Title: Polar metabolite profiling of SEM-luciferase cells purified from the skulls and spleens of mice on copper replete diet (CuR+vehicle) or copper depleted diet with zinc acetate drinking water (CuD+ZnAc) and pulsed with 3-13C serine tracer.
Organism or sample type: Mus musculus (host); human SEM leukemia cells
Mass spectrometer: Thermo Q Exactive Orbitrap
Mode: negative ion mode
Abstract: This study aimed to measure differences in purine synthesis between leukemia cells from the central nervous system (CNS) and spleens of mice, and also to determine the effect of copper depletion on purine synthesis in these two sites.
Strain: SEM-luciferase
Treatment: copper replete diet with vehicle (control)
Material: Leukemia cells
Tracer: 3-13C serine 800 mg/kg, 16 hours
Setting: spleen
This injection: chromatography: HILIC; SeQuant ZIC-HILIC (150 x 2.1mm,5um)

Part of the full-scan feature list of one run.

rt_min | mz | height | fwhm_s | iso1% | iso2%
9.06 | 342.000 | 4.9e5 | 10 | - | -
9.06 | 333.020 | 4.4e5 | 7 | - | -
9.06 | 428.952 | 4.2e5 | 7 | - | -
9.06 | 137.036 | 3.8e5 | 10 | - | -
9.08 | 558.067 | 1.5e6 | 15 | - | -
9.08 | 85.004 | 5.0e5 | 22 | - | -
9.08 | 83.025 | 4.5e5 | 32 | - | -
9.10 | 354.074 | 3.7e6 | 11 | - | -
9.10 | 525.013 | 1.2e6 | 9 | - | -
9.10 | 152.996 | 1.2e6 | 16 | - | -
9.10 | 326.189 | 1.0e6 | 118 | - | -
9.10 | 527.009 | 8.6e5 | 9 | - | -
9.10 | 611.148 | 7.4e5 | 6 | - | -
9.10 | 144.031 | 7.2e5 | 35 | - | -
9.10 | 392.053 | 5.5e5 | 25 | - | -
9.10 | 529.007 | 5.0e5 | 8 | - | -
9.10 | 226.997 | 4.6e5 | 8 | - | -
9.10 | 527.033 | 4.3e5 | 9 | - | -
9.10 | 405.069 | 4.2e5 | 13 | - | -
9.12 | 393.050 | 2.0e6 | 39 | - | -
9.12 | 446.035 | 2.0e6 | 14 | 26 | -
9.12 | 80.965 | 1.8e6 | 56 | - | -
9.12 | 229.012 | 1.8e6 | 11 | - | -
9.12 | 566.981 | 1.5e6 | 11 | 26 | -
9.12 | 296.022 | 8.7e5 | 15 | - | -
9.12 | 175.044 | 6.4e5 | 14 | - | -
9.12 | 162.041 | 5.9e5 | 8 | - | -
9.12 | 308.982 | 5.9e5 | 16 | - | -
9.12 | 319.032 | 4.9e5 | 9 | - | -
9.12 | 100.986 | 4.5e5 | 13 | - | -
9.12 | 477.070 | 4.3e5 | 16 | - | -
9.12 | 240.052 | 4.1e5 | 5 | - | -
9.12 | 229.036 | 3.8e5 | 8 | - | -
9.12 | 933.125 | 3.7e5 | 10 | - | -
9.12 | 246.043 | 3.2e5 | 7 | - | -
9.14 | 177.993 | 3.5e6 | 13 | - | -
9.14 | 175.019 | 2.9e6 | 15 | - | -
9.14 | 192.989 | 1.8e6 | 10 | - | -
9.14 | 334.127 | 1.4e6 | 11 | - | -
9.14 | 88.004 | 1.3e6 | 185 | - | -
9.14 | 336.328 | 9.5e5 | 103 | - | -
9.14 | 385.017 | 6.6e5 | 15 | - | -
9.14 | 260.024 | 5.5e5 | 21 | - | -
9.14 | 86.025 | 4.8e5 | 33 | - | -
9.14 | 265.149 | 4.2e5 | 13 | - | -
9.15 | 546.101 | 1.0e6 | 14 | - | -
9.15 | 98.025 | 6.7e5 | 39 | - | -
9.15 | 156.031 | 5.9e5 | 19 | - | -
9.15 | 96.978 | 5.4e5 | 29 | - | -
9.15 | 371.021 | 5.3e5 | 7 | - | -
9.15 | 423.080 | 5.0e5 | 7 | - | -
9.15 | 109.041 | 3.5e5 | 9 | - | -
9.15 | 113.036 | 2.7e5 | 5 | - | -
9.17 | 236.078 | 8.2e5 | 9 | - | -
9.17 | 196.062 | 4.9e5 | 30 | - | -
9.17 | 511.076 | 4.6e5 | 10 | - | -
9.17 | 187.025 | 3.7e5 | 11 | - | -
9.17 | 187.098 | 3.4e5 | 8 | - | -
9.19 | 381.045 | 3.8e6 | 17 | - | -
9.19 | 259.023 | 1.3e6 | 17 | - | -
9.19 | 173.497 | 6.8e5 | 11 | - | -
9.19 | 219.051 | 5.5e5 | 15 | - | -
9.21 | 659.117 | 7.0e5 | 13 | - | -
9.21 | 337.042 | 5.5e5 | 29 | - | -
9.23 | 495.044 | 2.5e6 | 11 | 17 | -
9.23 | 348.002 | 1.3e6 | 14 | - | -
9.23 | 249.062 | 1.2e6 | 21 | - | -
9.23 | 127.999 | 1.1e6 | 30 | - | -
9.23 | 305.052 | 1.1e6 | 22 | - | -
9.23 | 123.902 | 6.0e5 | 26 | - | -
9.23 | 175.037 | 5.4e5 | 11 | - | -
9.23 | 213.002 | 4.7e5 | 18 | - | -
9.23 | 931.091 | 4.4e5 | 10 | - | -
9.25 | 218.031 | 2.6e6 | 45 | - | -
9.25 | 186.953 | 1.2e6 | 14 | - | -
9.25 | 374.087 | 1.2e6 | 32 | - | -
9.25 | 827.095 | 7.5e5 | 11 | - | -
9.25 | 550.118 | 6.1e5 | 21 | - | -
9.25 | 663.135 | 5.3e5 | 11 | - | -
9.25 | 397.965 | 5.3e5 | 32 | - | -
9.25 | 331.049 | 5.3e5 | 19 | - | -
9.25 | 116.983 | 5.0e5 | 39 | - | -
9.25 | 335.044 | 3.5e5 | 23 | - | -
9.25 | 199.171 | 3.2e5 | 13 | - | -
9.27 | 679.132 | 1.3e6 | 9 | - | -
9.27 | 856.096 | 6.9e5 | 8 | - | -
9.27 | 647.068 | 6.0e5 | 8 | - | -
9.27 | 697.143 | 5.3e5 | 14 | - | -
9.27 | 130.088 | 5.3e5 | 27 | - | -
9.27 | 391.090 | 5.1e5 | 14 | - | -
9.27 | 294.050 | 3.9e5 | 10 | - | -
9.27 | 174.962 | 3.6e5 | 21 | - | -
9.27 | 254.035 | 2.5e5 | 17 | - | -
9.29 | 598.038 | 2.0e6 | 13 | 37 | -
9.29 | 265.057 | 1.8e6 | 15 | - | -
9.29 | 499.062 | 1.7e6 | 11 | 22 | -
9.29 | 930.087 | 8.6e5 | 13 | - | -
9.29 | 345.012 | 7.1e5 | 9 | - | -
9.29 | 914.134 | 6.0e5 | 7 | - | -
9.29 | 337.057 | 5.4e5 | 13 | - | -
